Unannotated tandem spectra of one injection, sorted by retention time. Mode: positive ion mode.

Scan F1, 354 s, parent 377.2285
175.9536, 8; 177.0059, 10; 219.0223, 10; 256.8757, 8; 280.9205, 8; 321.2069, 8; 375.0936, 9; 375.1746, 9; 375.2103, 11; 377.2318, 100

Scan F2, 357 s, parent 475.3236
103.0372, 20; 127.0366, 29; 201.0790, 19; 239.2351, 20; 293.0818, 14; 313.2723, 69; 341.2627, 23; 372.7993, 13; 377.2395, 18; 426.2087, 15; 453.1874, 14; 457.3107, 25; 466.2112, 15; 475.3239, 100

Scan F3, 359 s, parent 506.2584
125.1004, 7; 221.1241, 8; 239.1649, 11; 313.2685, 10; 319.2311, 9; 331.2857, 11; 379.6631, 8; 436.1583, 11; 462.8263, 9; 487.1726, 8; 503.3705, 12; 504.2478, 43; 504.2963, 10; 506.2606, 100

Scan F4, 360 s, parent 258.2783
91.0533, 6; 111.0800, 5; 123.1149, 7; 147.1183, 8; 163.1451, 6; 165.1636, 7; 183.1588, 5; 189.1875, 5; 207.1723, 8; 219.0685, 5; 234.9423, 7; 254.9515, 7; 256.2975, 27; 258.2770, 100

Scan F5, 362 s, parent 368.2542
145.0999, 3; 306.1653, 3; 310.9550, 3; 317.6664, 3; 327.1990, 3; 347.2060, 5; 347.2579, 3; 349.2154, 8; 350.2120, 3; 350.2703, 6; 359.2997, 3; 364.3843, 3; 365.2685, 4; 368.2538, 100

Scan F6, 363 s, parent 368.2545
220.1485, 2; 233.9365, 2; 255.1333, 2; 267.2269, 2; 277.1913, 2; 292.0194, 2; 319.3007, 2; 327.1900, 3; 348.2521, 2; 349.2128, 6; 351.2122, 2; 366.2018, 4; 366.2617, 4; 368.2557, 100

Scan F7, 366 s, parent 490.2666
219.1778, 4; 224.0510, 6; 288.9178, 6; 331.1992, 4; 352.1450, 4; 372.8986, 4; 401.1767, 4; 402.2421, 8; 415.2061, 4; 419.1711, 7; 431.3018, 5; 431.7277, 5; 488.2427, 5; 490.2690, 100

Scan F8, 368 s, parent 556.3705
186.0719, 8; 188.0673, 8; 189.0703, 12; 220.0660, 11; 248.1434, 12; 256.8786, 9; 274.9344, 9; 340.2106, 10; 355.3988, 7; 377.2472, 8; 472.1866, 11; 496.5574, 9; 529.1277, 8; 556.3699, 100

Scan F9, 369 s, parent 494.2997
156.9636, 2; 224.0453, 2; 239.2348, 4; 244.8590, 2; 288.9239, 2; 313.2729, 7; 314.2737, 3; 331.2830, 3; 341.1547, 2; 424.0499, 2; 458.3231, 2; 462.4968, 2; 492.2615, 3; 494.3006, 100

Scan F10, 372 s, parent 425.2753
170.0553, 23; 179.1064, 23; 210.1098, 27; 220.9289, 22; 282.9117, 24; 289.9315, 23; 311.2518, 29; 320.1905, 26; 336.1987, 24; 337.1994, 25; 386.8520, 24; 392.2337, 27; 422.7802, 22; 425.2765, 100

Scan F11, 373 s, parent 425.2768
156.1519, 7; 191.1809, 8; 253.0745, 9; 269.1144, 7; 288.9235, 15; 352.1533, 7; 355.1551, 7; 371.0683, 8; 383.0801, 8; 405.2260, 7; 407.3502, 10; 410.3276, 22; 423.2074, 8; 425.2759, 100

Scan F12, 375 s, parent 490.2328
490.2349, 100

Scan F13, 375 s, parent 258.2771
92.0572, 9; 107.0851, 11; 111.0782, 8; 138.1348, 9; 147.0198, 9; 148.1174, 15; 165.1648, 8; 188.0209, 8; 189.1679, 13; 240.2683, 8; 243.9163, 11; 256.1709, 9; 256.2990, 20; 258.2773, 100

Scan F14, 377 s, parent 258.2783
105.0697, 8; 108.0819, 7; 123.1201, 7; 148.1122, 8; 165.1644, 7; 189.1616, 12; 201.0972, 7; 208.1694, 7; 222.9744, 7; 236.1575, 7; 236.9399, 10; 238.0883, 7; 256.2961, 18; 258.2780, 100

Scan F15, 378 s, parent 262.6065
135.0533, 59; 178.9170, 46; 186.0850, 46; 206.9972, 64; 218.9185, 52; 233.0086, 43; 239.0938, 45; 246.0783, 72; 247.0999, 57; 247.9830, 41; 254.1020, 100; 255.0820, 78; 259.2825, 43; 261.0707, 41

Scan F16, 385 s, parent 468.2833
148.0744, 34; 167.0238, 34; 178.0634, 14; 264.2358, 20; 418.2494, 39; 419.2517, 14; 420.2458, 19; 436.2213, 63; 436.2593, 72; 437.2339, 14; 437.2644, 28; 438.2211, 26; 438.2636, 19; 466.2681, 100

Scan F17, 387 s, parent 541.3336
88.9971, 8; 161.0743, 9; 185.1284, 8; 234.0373, 8; 292.8640, 8; 335.0980, 8; 372.7841, 8; 375.1821, 8; 416.2094, 10; 451.2414, 8; 524.2042, 8; 527.4355, 13; 533.3624, 8; 541.3357, 100

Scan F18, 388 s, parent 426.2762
127.0314, 43; 167.1352, 42; 200.0662, 43; 203.1296, 46; 247.2414, 48; 265.2534, 46; 275.2350, 48; 289.2510, 43; 348.9076, 42; 374.2844, 61; 391.2798, 44; 394.2462, 100; 409.2993, 43; 417.2130, 44

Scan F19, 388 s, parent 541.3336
181.1017, 1; 213.0397, 1; 226.9483, 2; 270.0488, 1; 312.2169, 1; 340.8092, 1; 347.1213, 1; 358.3013, 1; 427.4874, 1; 507.3080, 2; 522.0140, 1; 526.4169, 2; 539.3309, 3; 541.3348, 100

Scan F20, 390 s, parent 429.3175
97.0304, 9; 127.0395, 9; 138.0949, 9; 225.1885, 9; 265.2037, 10; 313.2679, 9; 313.3290, 10; 349.9637, 11; 396.2477, 9; 409.2995, 12; 410.2948, 13; 426.2753, 15; 427.2104, 20; 429.3181, 100

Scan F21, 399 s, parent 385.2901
124.0873, 6; 156.0895, 6; 158.0601, 5; 182.1289, 5; 286.3030, 5; 294.8287, 5; 297.1469, 5; 301.1815, 6; 312.8535, 5; 318.9131, 5; 335.1484, 6; 336.2242, 5; 379.9966, 6; 385.2926, 100

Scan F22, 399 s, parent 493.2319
211.0282, 5; 226.9541, 7; 230.0742, 5; 230.1044, 5; 235.1221, 9; 243.2824, 5; 249.1569, 6; 288.9185, 5; 301.1574, 6; 387.7136, 5; 490.2325, 100; 491.2391, 46; 491.3195, 6; 493.2353, 24

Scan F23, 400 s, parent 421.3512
130.0753, 11; 133.0841, 14; 177.1095, 15; 215.1596, 12; 223.0401, 9; 230.8960, 9; 239.1470, 74; 240.1535, 15; 271.2619, 9; 293.1292, 9; 342.2103, 10; 375.1814, 11; 419.2753, 100; 421.3537, 71

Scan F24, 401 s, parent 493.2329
157.0333, 11; 222.9094, 11; 225.9028, 11; 227.0170, 10; 267.1064, 10; 354.3748, 16; 369.8801, 11; 402.1820, 11; 415.9448, 10; 474.0433, 12; 490.2297, 100; 490.3670, 11; 491.2376, 90; 493.2359, 39

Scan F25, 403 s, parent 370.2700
105.0715, 9; 142.0874, 10; 232.1277, 11; 235.0297, 8; 240.9247, 10; 266.1434, 13; 289.1310, 11; 291.1924, 9; 301.2115, 10; 329.1945, 9; 330.2176, 18; 367.3376, 8; 368.2266, 8; 370.2707, 100

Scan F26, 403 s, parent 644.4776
250.1937, 16; 285.2426, 15; 368.2537, 13; 381.1599, 13; 431.2922, 14; 454.3003, 12; 497.3252, 14; 497.7665, 13; 511.3206, 15; 564.6769, 13; 639.4005, 17; 641.4090, 46; 641.7662, 13; 644.4761, 100

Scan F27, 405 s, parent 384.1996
109.0483, 6; 143.0858, 6; 158.1099, 7; 158.9896, 7; 171.0817, 6; 173.0974, 6; 243.1920, 6; 315.1031, 6; 332.0942, 6; 340.2355, 7; 351.2713, 6; 367.2015, 7; 382.2758, 13; 384.1989, 100

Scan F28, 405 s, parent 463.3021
133.0922, 6; 171.0687, 6; 215.0893, 6; 270.0024, 6; 271.2614, 6; 274.8644, 6; 282.0749, 6; 283.1754, 12; 284.1747, 6; 319.0335, 7; 326.1544, 7; 345.2330, 7; 348.8470, 6; 463.3027, 100

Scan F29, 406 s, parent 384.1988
149.0637, 2; 165.1137, 2; 185.0471, 2; 235.1316, 2; 248.1152, 2; 298.9203, 3; 302.8907, 2; 307.1245, 2; 330.2248, 4; 336.1954, 2; 338.1800, 2; 351.7313, 3; 382.2733, 4; 384.2004, 100

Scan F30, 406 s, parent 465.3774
127.1491, 8; 133.0856, 28; 181.1983, 9; 194.0342, 9; 221.1451, 8; 230.0564, 9; 271.2638, 10; 283.1742, 23; 383.1385, 10; 410.3060, 10; 425.7118, 9; 436.2213, 14; 463.3053, 100; 465.3736, 29

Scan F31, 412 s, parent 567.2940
205.0883, 3; 294.9379, 4; 327.2448, 4; 362.9216, 4; 405.2011, 4; 421.2324, 7; 451.1510, 3; 465.2217, 5; 467.2941, 3; 479.2434, 9; 494.2668, 6; 524.0573, 4; 565.3628, 4; 567.2964, 100

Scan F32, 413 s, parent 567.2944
187.0502, 7; 262.1461, 7; 300.1046, 6; 329.1702, 6; 421.2397, 18; 422.2400, 8; 466.2256, 7; 479.2386, 8; 480.2492, 12; 494.2621, 12; 495.2624, 8; 557.1647, 7; 565.3586, 12; 567.2947, 100

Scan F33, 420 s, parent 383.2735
146.1185, 21; 167.1042, 23; 185.0903, 24; 247.0628, 21; 253.0490, 22; 261.1098, 21; 270.3105, 25; 282.1357, 22; 295.1639, 23; 301.1817, 23; 311.2715, 23; 313.1389, 24; 380.2723, 21; 383.2792, 100

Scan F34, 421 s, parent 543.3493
203.0809, 5; 244.0963, 6; 268.1678, 6; 288.1277, 6; 402.1740, 6; 411.8348, 6; 434.4824, 6; 465.3816, 6; 474.8930, 7; 513.3911, 6; 534.2350, 6; 541.2816, 8; 541.3307, 10; 543.3495, 100

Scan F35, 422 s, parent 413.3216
119.0878, 8; 155.0741, 7; 220.9348, 7; 263.2432, 9; 318.6538, 9; 325.1297, 9; 334.6932, 7; 342.9030, 8; 363.2270, 8; 370.8839, 7; 390.0530, 8; 403.1887, 10; 411.3129, 23; 413.3216, 100

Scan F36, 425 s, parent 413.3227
107.9663, 4; 177.0242, 4; 178.0744, 5; 181.0134, 4; 186.1261, 5; 213.1298, 4; 292.1217, 4; 297.2775, 5; 299.1989, 4; 371.2828, 4; 395.3423, 4; 411.2215, 4; 411.3098, 7; 413.3235, 100

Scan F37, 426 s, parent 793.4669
163.8577, 7; 189.0525, 10; 190.0542, 9; 205.0829, 5; 219.1353, 7; 241.1192, 62; 242.1227, 12; 287.1896, 5; 339.7079, 6; 407.1851, 100; 408.1866, 28; 409.1933, 16; 646.3105, 6; 793.4637, 14

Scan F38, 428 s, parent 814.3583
197.0094, 4; 202.0615, 4; 211.0340, 100; 212.0360, 7; 213.0441, 6; 219.1367, 6; 241.1176, 7; 281.1120, 12; 401.1708, 4; 429.1632, 90; 430.1656, 30; 431.1725, 6; 647.2987, 5; 811.4730, 5

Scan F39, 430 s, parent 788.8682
189.0521, 17; 219.1379, 8; 241.1200, 46; 242.1236, 6; 259.1305, 4; 407.1842, 100; 408.1874, 20; 596.2734, 3; 596.7712, 3

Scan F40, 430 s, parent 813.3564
197.0207, 7; 211.0337, 82; 212.0363, 9; 219.1353, 9; 281.1136, 15; 282.1185, 6; 401.1795, 5; 407.1821, 7; 429.1652, 100; 430.1698, 22; 537.2321, 6; 645.2840, 6; 795.5024, 5; 810.4933, 8

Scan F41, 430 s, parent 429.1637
135.1292, 7; 193.0211, 7; 211.0347, 100; 212.0384, 19; 213.0382, 9; 219.1360, 7; 263.1014, 18; 281.1125, 23; 395.3644, 19; 396.3628, 8; 399.1721, 10; 401.1756, 14; 413.3808, 21; 429.1640, 36

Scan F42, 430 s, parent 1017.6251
95.0567, 3; 241.1198, 10; 313.2769, 3; 407.1852, 8; 631.3655, 3; 631.4237, 15; 632.4185, 5; 633.4368, 100; 633.6940, 3; 634.4384, 40; 635.4373, 8; 635.9247, 3; 636.4328, 4; 1017.6115, 8

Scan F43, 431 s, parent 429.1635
197.0232, 14; 211.0326, 100; 212.0390, 14; 219.0721, 9; 232.0803, 7; 263.1161, 7; 264.1289, 7; 281.1125, 25; 335.1742, 7; 399.1805, 7; 401.1776, 11; 411.3561, 7; 413.3805, 11; 429.1653, 23

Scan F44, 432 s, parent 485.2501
135.0419, 14; 142.9389, 33; 174.0444, 21; 182.1667, 15; 205.0145, 15; 241.1276, 18; 277.1400, 13; 407.1810, 26; 430.2202, 13; 444.1178, 14; 460.1415, 13; 462.1161, 13; 474.8415, 13; 485.2513, 100

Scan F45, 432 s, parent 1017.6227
197.1014, 10; 242.1229, 9; 354.1991, 9; 407.1785, 11; 464.1849, 9; 476.2999, 10; 628.3274, 9; 631.4152, 46; 633.4323, 100; 633.5303, 10; 634.4326, 57; 634.5464, 11; 635.4513, 21; 852.1925, 11

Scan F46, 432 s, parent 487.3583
142.9350, 4; 160.9482, 3; 189.0494, 4; 204.9743, 3; 241.1178, 7; 291.0234, 3; 327.3960, 3; 407.1880, 3; 443.1938, 3; 466.6790, 4; 484.0799, 4; 485.2491, 27; 485.3446, 5; 487.3589, 100

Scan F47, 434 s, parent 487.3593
144.9420, 3; 153.0903, 3; 158.9598, 3; 215.1773, 3; 300.1567, 3; 332.1892, 3; 353.7047, 3; 429.1721, 3; 441.1609, 4; 443.2596, 2; 451.1472, 6; 485.2523, 16; 485.3644, 3; 487.3612, 100

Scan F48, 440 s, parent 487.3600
145.0996, 9; 161.0791, 10; 169.1915, 8; 175.1088, 9; 211.0362, 8; 217.1165, 8; 218.1295, 10; 312.2649, 9; 318.1235, 10; 350.9089, 11; 394.3156, 8; 420.7104, 10; 485.3492, 17; 487.3592, 100

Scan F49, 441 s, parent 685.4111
223.1317, 4; 270.0511, 4; 314.2695, 4; 377.2033, 4; 429.1709, 7; 484.8369, 4; 485.7357, 4; 496.8838, 4; 497.3016, 8; 498.3038, 4; 569.3315, 4; 682.4103, 4; 683.4047, 7; 685.4115, 100

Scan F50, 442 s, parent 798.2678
131.0849, 16; 229.1236, 10; 267.1773, 11; 453.1646, 12; 599.1224, 20; 604.3563, 12; 617.1208, 23; 659.1629, 44; 660.1669, 30; 662.1606, 10; 677.1780, 100; 678.1818, 49; 679.1702, 23; 798.2689, 12

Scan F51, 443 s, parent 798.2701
163.1119, 9; 599.4551, 6; 616.1075, 8; 617.1256, 13; 618.1234, 11; 619.1307, 7; 631.1594, 9; 659.1691, 15; 677.1827, 100; 678.1808, 40; 679.1832, 9; 795.4832, 10; 796.5541, 6; 798.2674, 7

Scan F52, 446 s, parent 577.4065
119.0905, 9; 233.1613, 10; 251.1059, 10; 271.2083, 10; 313.0091, 10; 327.1808, 10; 397.3467, 100; 398.3496, 37; 399.3497, 14; 415.3542, 13; 465.2238, 9; 507.2775, 11; 575.4113, 20; 577.4123, 15

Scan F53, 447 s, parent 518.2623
133.1005, 9; 235.1740, 8; 264.0782, 9; 285.1725, 8; 351.1077, 9; 360.0890, 9; 361.2154, 10; 391.1582, 9; 507.4959, 9; 512.2643, 9; 513.2559, 9; 515.3829, 40; 516.3886, 25; 518.2621, 100

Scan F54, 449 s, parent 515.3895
133.9650, 16; 138.0501, 21; 158.9969, 16; 289.1923, 17; 347.0535, 17; 362.8581, 14; 393.1792, 21; 403.2634, 17; 413.0950, 17; 461.1309, 20; 461.2036, 21; 483.4399, 15; 512.3127, 16; 515.3882, 100

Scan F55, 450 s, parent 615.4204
147.1183, 8; 158.9971, 6; 253.1592, 7; 286.1341, 6; 297.2081, 8; 299.1121, 8; 304.2249, 8; 359.1825, 6; 400.2080, 6; 470.3619, 6; 597.3700, 8; 613.4038, 9; 613.4570, 13; 615.4189, 100

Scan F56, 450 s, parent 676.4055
98.9781, 12; 129.0511, 11; 170.9915, 11; 275.2902, 11; 311.1795, 9; 419.2386, 9; 433.8969, 10; 524.6171, 10; 547.1655, 10; 555.3193, 11; 557.1829, 11; 658.4226, 11; 674.5825, 11; 676.4047, 100

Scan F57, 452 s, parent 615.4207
141.0577, 5; 175.1463, 5; 186.0527, 5; 202.7749, 5; 227.1792, 5; 277.1465, 5; 297.2552, 5; 345.3140, 6; 395.3655, 7; 435.3170, 5; 550.2666, 5; 598.4020, 6; 612.4321, 6; 615.4192, 100

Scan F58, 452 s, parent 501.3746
133.0592, 3; 148.1077, 4; 185.0902, 4; 201.0017, 5; 201.0610, 4; 278.0651, 6; 303.8542, 5; 329.1273, 4; 373.1373, 4; 378.8918, 4; 401.2328, 3; 422.2279, 4; 487.5461, 4; 501.3765, 100

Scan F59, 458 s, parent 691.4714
188.1513, 9; 225.1582, 9; 230.1220, 6; 254.0815, 7; 267.1612, 7; 273.2465, 7; 313.2790, 8; 317.0775, 7; 527.7856, 7; 559.4190, 7; 613.4525, 7; 667.8840, 8; 688.2471, 8; 691.4751, 100

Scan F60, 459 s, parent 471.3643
127.0355, 1; 169.1013, 1; 171.0636, 1; 197.1374, 2; 267.1289, 2; 330.2616, 1; 351.6707, 2; 359.1489, 2; 405.1608, 1; 422.8369, 2; 436.8584, 1; 468.5338, 1; 469.3438, 2; 471.3644, 100

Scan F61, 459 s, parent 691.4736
107.0499, 8; 198.0102, 7; 249.1126, 8; 273.1668, 14; 281.1026, 8; 291.1490, 7; 313.2726, 7; 424.8899, 7; 511.3898, 8; 550.6161, 9; 590.1252, 7; 606.7278, 7; 689.4330, 11; 691.4740, 100

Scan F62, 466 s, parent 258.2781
109.0985, 6; 127.1503, 6; 137.0935, 6; 161.1354, 8; 193.0430, 6; 207.1705, 8; 219.1019, 7; 221.0504, 6; 228.0562, 6; 237.1563, 6; 247.1881, 7; 250.9386, 6; 256.2631, 100; 258.2786, 50

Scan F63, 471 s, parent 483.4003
158.1555, 5; 293.0822, 5; 305.0702, 6; 319.6856, 5; 325.1751, 6; 339.1436, 6; 346.1213, 5; 346.9513, 6; 356.1501, 7; 396.7054, 5; 463.4071, 5; 475.3251, 6; 481.3521, 11; 483.4022, 100

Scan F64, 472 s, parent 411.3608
140.9632, 33; 150.9650, 38; 177.1352, 56; 228.1131, 45; 229.0730, 50; 284.1250, 49; 301.1679, 34; 334.1364, 39; 345.1402, 35; 355.1848, 44; 371.2195, 44; 371.7392, 41; 391.3395, 56; 411.3612, 100

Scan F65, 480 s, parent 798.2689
617.1229, 29; 618.1273, 11; 619.1238, 9; 644.1342, 6; 659.1664, 22; 660.1708, 7; 661.1808, 6; 677.1781, 100; 678.1848, 42; 679.1883, 10; 680.1807, 12; 795.4839, 12; 796.4933, 9; 798.2616, 15

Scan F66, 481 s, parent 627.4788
144.0830, 5; 156.1044, 5; 205.0372, 5; 297.3186, 5; 314.2352, 5; 331.1887, 6; 415.2633, 5; 451.4220, 6; 530.8320, 6; 559.8462, 8; 560.4636, 5; 611.4099, 5; 613.4734, 8; 627.4789, 100

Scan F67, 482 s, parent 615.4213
201.0384, 6; 203.0521, 13; 239.2419, 7; 428.7598, 7; 437.3916, 7; 528.8253, 7; 548.8901, 6; 560.4229, 7; 577.2871, 7; 612.4224, 10; 612.4634, 9; 613.4030, 25; 613.4651, 52; 615.4233, 100

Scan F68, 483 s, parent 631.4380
229.0674, 1; 313.2772, 1; 335.1284, 1; 460.9648, 1; 467.3696, 1; 485.3777, 1; 525.3703, 1; 613.4708, 1; 627.4741, 7; 628.3994, 1; 628.4805, 13; 629.4393, 8; 629.4844, 10; 631.4374, 100

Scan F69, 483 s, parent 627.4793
111.0423, 3; 129.0489, 4; 148.1218, 3; 229.0655, 3; 269.2443, 3; 273.1743, 3; 335.1699, 3; 338.2816, 3; 351.2564, 3; 485.3735, 4; 613.4677, 3; 624.5848, 3; 625.4006, 3; 627.4794, 100

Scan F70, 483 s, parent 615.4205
145.0999, 8; 203.0240, 9; 203.0531, 26; 204.0519, 12; 231.9282, 10; 319.1865, 9; 458.7028, 8; 481.8227, 9; 561.9762, 10; 594.7709, 9; 611.3842, 11; 613.4033, 15; 613.4584, 43; 615.4200, 100

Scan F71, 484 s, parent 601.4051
147.1161, 11; 187.1494, 10; 241.1665, 12; 245.0664, 10; 267.2334, 16; 319.2685, 11; 355.2594, 11; 380.8737, 11; 430.7358, 11; 454.8619, 10; 477.3830, 11; 495.6833, 11; 599.4100, 14; 601.4061, 100

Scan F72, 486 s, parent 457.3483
128.0274, 12; 159.1170, 13; 185.0097, 10; 221.1664, 12; 245.2462, 10; 339.1149, 10; 373.1617, 12; 394.8570, 10; 395.2170, 10; 401.2582, 13; 412.8793, 10; 413.3735, 16; 414.3771, 11; 457.3518, 100

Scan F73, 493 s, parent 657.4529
129.0468, 4; 136.9209, 4; 163.1119, 4; 169.0471, 4; 241.1433, 6; 265.0773, 4; 268.1777, 5; 314.2739, 5; 335.1282, 7; 400.6588, 4; 479.3641, 6; 525.4344, 4; 532.5988, 5; 657.4540, 100

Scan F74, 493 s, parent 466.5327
109.1025, 6; 156.0895, 6; 159.1153, 7; 182.0188, 7; 258.8888, 6; 316.8514, 6; 321.2134, 6; 330.9351, 6; 341.1729, 7; 343.2126, 6; 379.0117, 6; 445.7814, 7; 451.3838, 6; 466.5318, 100

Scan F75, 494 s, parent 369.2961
105.0677, 7; 131.0899, 6; 211.0567, 7; 219.1347, 11; 255.2082, 10; 290.1580, 7; 298.2316, 7; 303.2017, 7; 308.0556, 7; 310.6812, 6; 310.8215, 7; 328.2426, 7; 348.2265, 7; 369.2971, 100

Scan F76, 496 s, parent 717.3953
189.0536, 9; 226.9542, 11; 333.2018, 20; 333.2525, 10; 334.2052, 20; 381.2544, 11; 392.9472, 10; 405.7220, 11; 499.2628, 60; 500.2712, 16; 667.7769, 10; 701.4529, 11; 715.3801, 18; 717.3950, 100

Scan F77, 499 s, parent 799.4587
185.0412, 10; 313.2751, 14; 315.1010, 10; 315.1847, 10; 489.2668, 11; 491.2573, 10; 619.4646, 10; 629.3269, 9; 631.3331, 11; 677.1726, 10; 753.4204, 17; 754.4202, 11; 797.5285, 11; 799.4592, 100

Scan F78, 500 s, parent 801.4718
189.1575, 10; 301.0925, 7; 313.2719, 8; 491.2634, 10; 520.2773, 7; 541.3517, 8; 631.3297, 10; 660.3803, 8; 671.3392, 8; 741.4048, 8; 754.4286, 10; 783.4655, 10; 799.4553, 62; 801.4713, 100

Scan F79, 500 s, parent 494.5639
149.1265, 6; 160.0630, 7; 165.0902, 8; 226.9560, 18; 234.1249, 7; 239.1214, 7; 288.9167, 11; 289.9445, 6; 333.1941, 9; 347.1429, 7; 368.8889, 6; 404.7281, 6; 419.0309, 6; 494.5648, 100

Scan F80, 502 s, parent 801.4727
435.2628, 8; 577.2885, 8; 634.3498, 8; 671.3448, 29; 672.3427, 9; 672.3635, 10; 673.3390, 11; 673.3875, 9; 753.4297, 12; 755.4298, 11; 783.4647, 14; 793.4752, 8; 799.4587, 96; 801.4730, 100

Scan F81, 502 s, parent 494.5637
144.9754, 7; 153.0286, 6; 158.9647, 6; 171.1184, 7; 197.0314, 6; 226.9555, 14; 342.9950, 6; 381.7212, 6; 421.2945, 6; 424.8862, 6; 470.2505, 6; 480.4175, 7; 492.2243, 8; 494.5653, 100

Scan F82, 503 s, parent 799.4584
314.2727, 8; 491.2607, 10; 563.2876, 10; 671.3370, 23; 675.3697, 12; 676.3759, 15; 677.1754, 13; 689.3716, 9; 715.4061, 12; 753.4136, 41; 755.4299, 35; 783.4528, 22; 797.4968, 10; 799.4594, 100

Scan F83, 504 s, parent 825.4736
471.2445, 10; 491.2621, 30; 497.3083, 10; 522.2328, 10; 563.2861, 9; 618.2903, 9; 657.3604, 8; 678.3461, 9; 697.3907, 19; 698.3868, 14; 750.4134, 9; 765.4213, 16; 779.4348, 26; 825.4692, 100

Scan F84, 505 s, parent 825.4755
315.1059, 3; 491.2614, 12; 564.2816, 4; 615.3112, 5; 683.3741, 3; 697.3936, 9; 698.3986, 4; 737.4189, 3; 779.4350, 16; 780.4366, 9; 781.4341, 4; 807.4644, 6; 823.5204, 6; 825.4776, 100

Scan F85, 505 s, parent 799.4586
185.0418, 19; 373.1091, 15; 491.2673, 21; 519.2952, 15; 671.3417, 16; 675.3706, 26; 713.3857, 21; 715.3893, 26; 753.4258, 39; 754.4200, 39; 755.4316, 30; 782.4578, 15; 783.4620, 17; 799.4645, 100

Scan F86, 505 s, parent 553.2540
145.1076, 7; 158.0629, 8; 215.1572, 6; 253.1791, 8; 288.9240, 7; 324.1242, 9; 419.1888, 13; 435.2595, 7; 451.1774, 7; 480.1436, 7; 541.8260, 8; 551.3558, 7; 551.4648, 18; 553.2545, 100

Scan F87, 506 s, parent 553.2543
113.1351, 7; 163.0767, 5; 193.1288, 5; 257.7537, 5; 419.1792, 5; 420.1713, 8; 475.3887, 5; 477.4174, 7; 518.8182, 5; 530.7228, 6; 550.5523, 5; 550.6194, 6; 551.4557, 19; 553.2567, 100

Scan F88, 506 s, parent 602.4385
262.1264, 20; 304.2262, 31; 322.2279, 21; 374.2622, 29; 376.2602, 41; 404.2771, 24; 405.2849, 26; 407.4258, 26; 408.4353, 21; 434.2220, 21; 434.2831, 35; 481.3874, 87; 482.3846, 53; 602.4371, 100

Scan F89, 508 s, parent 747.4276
105.0761, 13; 189.1688, 14; 307.2499, 13; 331.2359, 13; 333.2457, 12; 441.2579, 19; 495.2217, 13; 625.3436, 13; 627.4798, 25; 628.4857, 16; 665.3925, 15; 680.4851, 14; 694.7698, 12; 747.4308, 100

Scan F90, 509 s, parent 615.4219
203.0488, 4; 206.1904, 4; 226.9485, 4; 270.1112, 4; 295.9854, 4; 298.1913, 5; 308.1299, 6; 325.6919, 5; 343.2131, 4; 357.1647, 5; 562.4025, 5; 611.4794, 5; 613.3890, 5; 615.4233, 100

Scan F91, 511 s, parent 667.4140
274.2138, 3; 304.2247, 2; 336.1971, 18; 337.1975, 5; 338.1904, 2; 353.2018, 3; 354.2074, 100; 355.2096, 18; 356.2031, 6; 386.1783, 6; 667.4161, 80

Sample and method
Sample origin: Cyanobacteria
Mass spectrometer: maXis
Preparation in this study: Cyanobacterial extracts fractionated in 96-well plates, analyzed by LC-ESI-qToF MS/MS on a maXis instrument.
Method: LC-ESI-qToF MS/MS, maXis
Data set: Cyanobacteria
